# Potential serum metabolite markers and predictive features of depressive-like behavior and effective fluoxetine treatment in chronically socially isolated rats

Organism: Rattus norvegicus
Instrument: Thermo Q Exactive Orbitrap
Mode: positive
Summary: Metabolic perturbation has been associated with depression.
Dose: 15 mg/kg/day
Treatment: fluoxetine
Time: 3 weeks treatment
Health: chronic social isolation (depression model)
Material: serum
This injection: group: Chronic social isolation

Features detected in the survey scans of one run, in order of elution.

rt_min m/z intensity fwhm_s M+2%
10.07 118.0860 1.3e9 16 -
10.07 235.1646 1.1e8 13 -
10.07 182.0808 1.1e8 16 -
10.07 119.0893 7.3e7 16 -
10.07 136.0754 3.6e7 16 -
10.07 123.0437 1.7e7 16 -
10.07 192.1079 1.2e7 13 -
10.07 130.0859 1.0e7 16 -
10.07 132.1016 4.3e6 22 -
10.07 174.0845 2.0e6 13 -
10.07 166.0574 1.8e6 16 -
10.07 130.0673 1.7e6 13 -
10.12 138.0546 6.9e7 13 -
10.12 198.0967 1.8e7 13 -
10.12 118.0904 9.8e6 16 57
10.12 118.0826 7.6e6 16 -
10.12 118.0895 5.3e6 16 105
10.12 119.0832 4.9e6 19 -
10.12 118.0917 3.4e6 16 48
10.12 118.0929 1.7e6 16 -
10.17 70.0650 6.6e6 13 -
10.17 140.0678 3.0e6 13 -
10.17 257.1463 2.8e6 16 -
10.28 116.0704 7.2e8 13 -
10.28 122.0840 6.0e7 13 -
10.28 117.0737 4.2e7 13 -
10.28 160.0964 9.0e6 13 -
10.28 104.0702 7.8e6 13 -
10.28 75.0755 3.7e6 10 -
10.28 71.0684 2.1e6 13 -
10.28 121.0807 1.9e6 13 -
10.33 83.0602 7.7e7 13 -
10.33 81.0446 8.2e6 26 1
10.33 158.1172 4.3e6 16 -
10.33 60.0558 3.1e6 13 -
10.33 177.1342 2.0e6 16 -
10.39 84.9110 4.3e6 13 -
10.39 95.0602 3.2e6 36 -
10.39 100.0755 3.1e6 52 -
10.39 105.0737 2.0e6 10 -
10.44 62.0602 5.4e6 13 -
10.44 86.9085 2.5e6 13 -
10.44 141.1132 2.0e6 13 -
10.50 156.0418 7.1e6 10 7
10.50 104.1068 2.4e6 59 -
10.67 122.9243 5.8e7 13 16
10.67 79.9896 5.5e7 10 5
10.67 290.8465 3.6e7 13 30
10.67 206.8855 2.5e7 13 23
10.67 458.7690 1.0e7 13 40
10.67 542.7303 7.7e6 13 48
10.67 374.8077 7.0e6 13 -
10.67 626.6911 3.9e6 13 -
10.67 376.8056 2.3e6 13 -
10.67 710.6521 2.3e6 13 -
10.67 628.6893 2.2e6 13 -
10.78 265.1109 4.2e6 16 4
10.78 122.0710 1.8e6 16 -
10.83 81.0446 7.9e6 36 -
10.83 200.0679 7.8e6 13 7
10.83 100.0755 2.2e6 23 -
10.89 229.1541 6.4e6 32 -
10.89 117.0656 3.8e6 13 -
10.89 162.1012 2.3e6 16 -
10.94 162.1122 1.5e9 16 1
10.94 323.2167 8.0e6 13 -
10.94 163.1095 5.9e6 16 -
10.94 103.0388 1.9e6 16 -
10.94 247.1393 1.9e6 13 -
10.99 83.0602 8.9e7 16 -
10.99 189.1228 2.2e6 13 -
10.99 184.0938 1.7e6 23 -
11.05 157.0971 9.0e6 13 -
11.10 238.0987 1.3e7 33 30
11.10 81.0446 8.6e6 23 1
11.10 118.0860 8.0e6 16 -
11.10 64.0158 5.0e6 10 -
11.10 105.0413 3.6e6 13 -
11.10 95.0602 3.4e6 23 -
11.10 241.1540 2.6e6 13 -
11.16 169.9855 4.8e7 10 -
11.16 126.0217 3.0e7 10 -
11.16 305.9598 2.1e7 10 -
11.16 237.9726 1.3e7 10 -
11.16 148.0036 1.2e7 10 -
11.16 211.0120 6.0e6 10 -
11.16 132.0653 2.4e6 13 -
11.21 90.9765 1.3e8 10 -
11.21 176.0291 2.2e6 13 -
11.21 219.1335 1.9e6 13 -
11.26 64.0159 3.3e8 13 -
11.26 105.0422 2.2e8 32 -
11.26 226.9511 2.0e8 39 1
11.26 158.9638 8.8e7 16 1
11.26 362.9255 6.1e7 42 -
11.26 294.9382 4.3e7 42 -
11.26 498.9004 4.1e7 36 -
11.26 132.0030 3.4e7 36 1
11.26 90.0548 2.6e7 10 -
11.26 240.9665 5.9e6 42 -
11.26 444.9284 4.0e6 42 -
11.26 431.9162 4.0e6 39 4
11.26 135.0026 3.7e6 39 -
11.26 376.9411 3.4e6 42 -
11.26 172.9794 2.6e6 39 -
11.26 635.8780 2.4e6 32 -
11.26 308.9537 2.2e6 42 -
11.26 270.9770 1.9e6 49 -
11.26 106.0392 1.7e6 32 -
11.32 90.9765 1.3e8 23 1
11.32 90.0549 5.6e7 10 -
11.32 164.0291 5.0e7 13 -
11.32 134.0186 3.7e7 13 -
11.32 269.9930 2.0e7 13 -
11.32 300.0035 1.7e7 13 -
11.32 120.0653 9.0e6 13 -
11.32 473.9550 7.6e6 13 -
11.32 405.9676 6.3e6 13 -
11.32 541.9425 5.6e6 13 -
11.32 367.9908 5.3e6 13 -
11.32 337.9802 5.1e6 13 -
11.32 232.0163 5.1e6 13 -
11.32 435.9781 4.7e6 13 -
11.32 503.9654 4.6e6 13 -
11.32 609.9295 4.2e6 13 -
11.32 677.9166 3.8e6 13 -
11.32 571.9529 3.7e6 13 -
11.32 202.0059 3.1e6 13 -
11.32 639.9401 2.7e6 13 -
11.32 745.9040 2.3e6 13 -
11.32 813.8904 2.0e6 13 -
11.32 707.9270 1.9e6 13 -
11.37 64.0159 2.8e8 16 -
11.43 430.9130 5.8e7 39 -
11.43 566.8875 3.1e7 36 3
11.43 154.0585 2.8e7 10 -
11.43 634.8746 2.5e7 32 -
11.43 176.0404 1.9e7 13 -
11.43 702.8618 1.8e7 32 4
11.43 770.8489 1.3e7 32 4
11.43 133.0799 5.5e6 13 -
11.43 312.0147 5.0e6 13 -
11.43 219.0712 4.3e6 13 -
11.43 197.0894 4.3e6 13 -
11.43 499.9036 3.2e6 36 -
11.43 512.9158 3.1e6 42 -
11.43 580.9030 3.0e6 36 -
11.43 668.8682 2.6e6 32 -
11.43 175.1075 2.2e6 13 -
11.43 600.8810 1.8e6 32 -
11.43 199.9903 1.7e6 29 -
11.48 838.8361 8.8e6 32 4
11.48 736.8555 3.2e6 32 -
11.48 144.1017 2.3e6 13 -
11.48 295.9415 1.9e6 42 -
11.54 804.8429 3.5e6 29 -
11.54 648.8903 2.1e6 36 -
11.54 716.8774 1.6e6 39 7
11.59 64.0159 2.2e8 23 -
11.59 90.9765 1.0e8 26 -
11.59 84.0636 2.9e6 13 -
11.59 872.8300 1.9e6 32 -
11.70 214.0059 1.2e7 10 -
11.70 192.0240 9.7e6 10 -
11.70 281.9930 9.0e6 10 -
11.70 349.9803 4.0e6 10 -
11.70 417.9676 3.8e6 10 -
11.70 621.9291 1.7e6 10 -
11.75 129.0656 4.3e7 10 -
11.75 173.0295 1.6e7 13 -
11.75 309.0037 3.2e6 10 -
11.75 485.9550 3.0e6 10 -
11.75 553.9422 2.1e6 10 -
11.81 100.0755 4.4e6 59 -
11.81 231.1698 2.3e6 13 -
11.86 83.0602 7.6e7 39 -
11.92 462.9889 3.0e6 10 -
11.92 230.0952 2.1e6 13 -
11.97 191.0400 1.2e8 10 -
11.97 359.0905 1.5e7 10 -
11.97 327.0143 1.4e7 13 -
11.97 259.0271 1.2e7 13 -
11.97 395.0016 4.9e6 10 -
11.97 252.0771 2.3e6 16 -
12.03 147.0762 1.4e8 13 1
12.03 130.0497 9.0e7 13 1
12.03 171.0761 6.6e6 10 -
12.03 120.0030 5.5e6 13 -
12.03 151.0475 1.7e6 10 -
12.08 166.0530 8.0e6 10 4
12.08 81.0447 6.7e6 13 -
12.08 188.0349 3.3e6 13 -
12.08 210.0167 3.2e6 13 5
12.08 113.1071 1.9e6 19 -
12.13 83.0602 7.8e7 26 -
12.19 133.0605 2.2e7 13 -
12.19 150.0135 8.3e6 13 -
12.19 177.0243 4.7e6 13 -
12.19 118.0860 3.9e6 33 -
12.19 90.0548 2.2e6 105 -
12.19 116.0704 1.9e6 53 -
12.19 132.1017 1.8e6 75 -
12.24 106.0497 7.5e7 13 1
12.24 212.1001 6.2e6 10 -
12.24 190.1182 4.1e6 10 -
12.24 110.0568 3.9e6 13 -
12.24 88.0392 3.5e6 13 -
12.24 60.0446 2.3e6 13 -
12.35 134.0446 2.1e6 10 -
12.51 118.0861 4.0e6 66 -
12.51 95.0602 2.8e6 46 -
12.51 229.1179 2.1e6 33 -
12.51 104.1069 2.1e6 39 -
12.51 162.1122 2.1e6 49 -
12.51 74.0964 1.7e6 79 -
12.68 205.0816 4.1e6 13 -
12.68 64.0159 2.3e6 13 -
12.74 176.1027 6.4e7 13 1
12.74 159.0762 4.9e7 13 -
12.74 198.0846 2.2e7 13 -
12.74 81.0447 7.2e6 33 -
12.74 113.0707 3.7e6 13 -
12.84 84.0636 3.3e6 66 -
12.84 132.1017 2.0e6 73 -
13.01 276.1185 3.2e6 13 -
13.01 403.2292 2.2e6 13 -
13.01 216.0629 1.9e6 13 -
13.12 81.0448 6.2e6 16 1
13.12 182.9849 1.7e6 201 -
13.17 104.1068 1.9e6 53 -
13.17 74.0964 1.6e6 20 -
13.34 255.0640 3.3e6 10 -
13.34 184.1442 2.0e6 13 -
13.45 118.0861 2.4e6 20 -
13.56 632.8160 1.8e6 17 -
13.67 83.0603 5.3e7 13 -
13.73 100.0755 3.4e6 13 -
13.84 64.0159 1.6e6 33 -
13.89 83.0602 1.1e8 30 -
13.89 245.1854 2.5e6 13 -
13.95 258.1096 2.5e8 16 1
13.95 537.1938 1.3e7 16 4
13.95 515.2118 8.7e6 13 -
13.95 184.0730 2.7e6 16 -
14.00 280.0913 2.4e7 16 1
14.00 104.1068 3.6e6 26 -
14.06 84.0635 4.9e6 26 -
14.06 64.0159 2.2e6 36 -
14.06 118.0861 2.1e6 39 -
14.06 74.0964 2.0e6 56 -
14.22 81.0447 5.9e6 66 -
14.66 83.0603 5.8e7 13 -
14.66 100.0755 3.4e6 36 -
14.82 151.0350 4.9e6 46 14
14.93 203.1500 1.1e7 26 -
14.99 83.0602 5.9e7 29 -
15.20 100.0755 3.0e6 13 -
15.37 83.0603 6.4e7 23 -
15.37 188.1391 2.7e7 13 -
15.37 118.0861 2.1e6 52 -
15.37 74.0964 1.9e6 72 -
15.75 100.0755 3.1e6 36 -
15.75 174.1234 2.8e6 17 -
15.86 81.0448 4.8e6 17 -
15.92 170.0921 1.6e7 13 -
15.92 189.1343 5.1e6 23 -
15.92 124.0867 3.6e6 16 -
16.08 100.0755 3.4e6 46 -
16.13 156.0765 1.7e8 13 -
16.13 83.0602 8.6e7 52 -
16.13 110.0711 4.1e7 13 -
16.13 165.0877 3.8e7 16 -
16.13 118.0789 1.2e7 16 -
16.13 81.0447 5.9e6 26 1
16.13 178.0583 3.6e6 16 -
16.13 123.0853 1.9e6 227 -
16.13 164.0843 1.7e6 16 -
16.19 74.0963 2.1e6 43 -
16.41 175.1434 1.2e7 13 -
16.41 161.1282 1.0e7 16 -
16.41 130.0861 2.3e6 16 -
16.52 175.1187 2.6e8 13 1
16.52 185.1268 1.9e7 13 -
16.52 349.2296 5.1e6 13 4
16.52 176.1160 3.9e6 13 -
16.52 130.0973 3.8e6 13 -
16.52 116.0704 3.6e6 23 -
16.52 158.0922 3.5e6 13 3
16.52 197.1005 2.5e6 16 -
16.63 170.0922 3.4e7 13 -
16.63 191.1387 3.0e6 13 -
16.74 302.1338 2.3e6 13 -
16.85 131.0893 7.8e6 20 -
16.85 81.0446 5.6e6 16 -
16.85 100.0755 3.3e6 23 -
16.85 147.1174 1.7e6 13 -
16.90 147.1125 3.0e8 13 -
16.90 130.0861 1.3e8 13 -
16.90 148.1158 2.0e7 13 -
16.90 84.0806 1.8e7 13 -
16.90 155.1266 1.2e7 13 -
16.90 129.1020 4.9e6 13 -
16.90 137.1032 4.2e6 13 -
16.90 84.0636 3.9e6 125 -
17.07 246.1806 9.7e6 13 -
17.23 81.0446 4.8e6 10 -
17.23 100.0755 3.3e6 20 -
17.29 189.1595 9.6e7 13 -
17.29 83.0603 6.1e7 33 -
17.29 133.0969 2.8e7 13 -
17.29 116.0704 1.5e7 13 -
17.29 115.0864 2.9e6 13 -
17.29 70.0651 2.0e6 13 -
17.34 81.0447 4.6e6 23 -
17.45 81.0448 4.3e6 26 -
17.45 74.0963 2.3e6 36 -
17.67 83.0603 4.4e7 20 -
17.67 74.0964 2.0e6 27 -
17.84 123.0853 1.9e6 17 -
18.00 83.0603 4.4e7 20 -
18.11 83.0602 4.8e7 23 -
18.11 309.1649 2.9e6 13 2
18.28 81.0447 4.5e6 13 -
18.28 123.0853 2.2e6 39 -
18.55 83.0602 4.9e7 13 -
18.55 74.0964 2.4e6 26 -
18.72 83.0603 4.8e7 16 -
18.88 100.0755 3.3e6 20 -
18.88 74.0964 2.3e6 13 -
18.93 83.0604 3.4e7 13 -
19.15 83.0602 4.1e7 20 -
19.26 81.0447 4.2e6 43 -
19.48 83.0603 4.2e7 13 -
19.48 100.0755 3.5e6 36 -
19.65 95.0602 2.5e6 63 -
19.70 112.0868 1.4e7 17 -
19.87 83.0602 5.4e7 33 -
19.87 74.0963 2.6e6 20 -
19.87 123.0853 2.4e6 72 -
20.04 167.0125 9.6e6 16 1
20.04 81.0447 4.7e6 102 -
20.04 100.0755 3.6e6 26 -
20.04 208.0390 2.3e6 40 -
20.09 181.0281 2.5e6 40 1
20.09 104.1068 1.7e6 30 -
20.14 74.0964 2.6e6 33 -
20.42 83.0603 5.0e7 39 -
20.64 83.0602 4.8e7 40 -
20.86 100.0755 3.7e6 53 -
21.13 74.0964 2.2e6 16 -
21.35 83.0603 5.1e7 26 -
21.35 100.0755 3.8e6 63 -
21.41 72.0807 2.5e6 10 -
21.41 74.0964 2.5e6 23 -
21.41 89.1072 2.5e6 23 -
21.52 104.1068 1.7e6 40 -
21.63 83.0603 4.6e7 13 -
21.63 123.0853 2.3e6 66 -
21.74 83.0603 5.0e7 47 -
22.07 74.0964 2.1e6 30 -
22.13 81.0447 4.3e6 83 -
22.35 74.0964 2.1e6 10 -
22.46 100.0755 3.7e6 33 -
22.62 74.0964 3.3e6 66 -
22.68 83.0603 5.5e7 33 -
22.95 182.9849 7.3e6 30 -
22.95 197.0005 4.1e6 30 -
22.95 154.9900 2.6e6 30 -
22.95 123.0853 2.6e6 158 -
23.17 81.0447 4.2e6 40 -
23.23 83.0603 4.8e7 43 -
23.62 104.1068 1.8e6 93 -
23.84 81.0447 3.8e6 17 -
24.00 81.0447 4.1e6 16 -
24.00 100.0756 3.4e6 13 -
24.00 74.0964 2.6e6 36 -
24.11 83.0603 4.8e7 40 -
24.22 100.0756 6.0e6 16 -
24.33 83.0603 4.9e7 23 -
24.33 100.0756 5.0e6 16 -
24.44 104.1068 1.6e6 33 -
24.66 83.0603 4.1e7 13 -
24.66 74.0963 2.6e6 39 -
25.05 83.0602 6.2e7 43 -
25.05 104.1068 1.8e6 36 -
25.21 123.0853 1.7e6 36 -
25.37 81.0447 5.2e6 26 -
25.59 81.0447 5.8e6 20 1
25.70 74.0964 1.8e6 56 -
25.92 83.0603 6.0e7 16 -
26.20 83.0603 6.4e7 30 -
26.20 81.0447 6.4e6 49 -
26.58 95.0602 2.6e6 17 -
26.80 83.0603 6.0e7 30 -
26.86 100.0755 3.9e6 13 -
27.08 95.0602 3.1e6 36 -
27.41 81.0447 7.2e6 53 2
27.69 83.0602 7.7e7 30 -
27.80 81.0447 7.3e6 27 1
27.86 83.0603 8.0e7 17 -
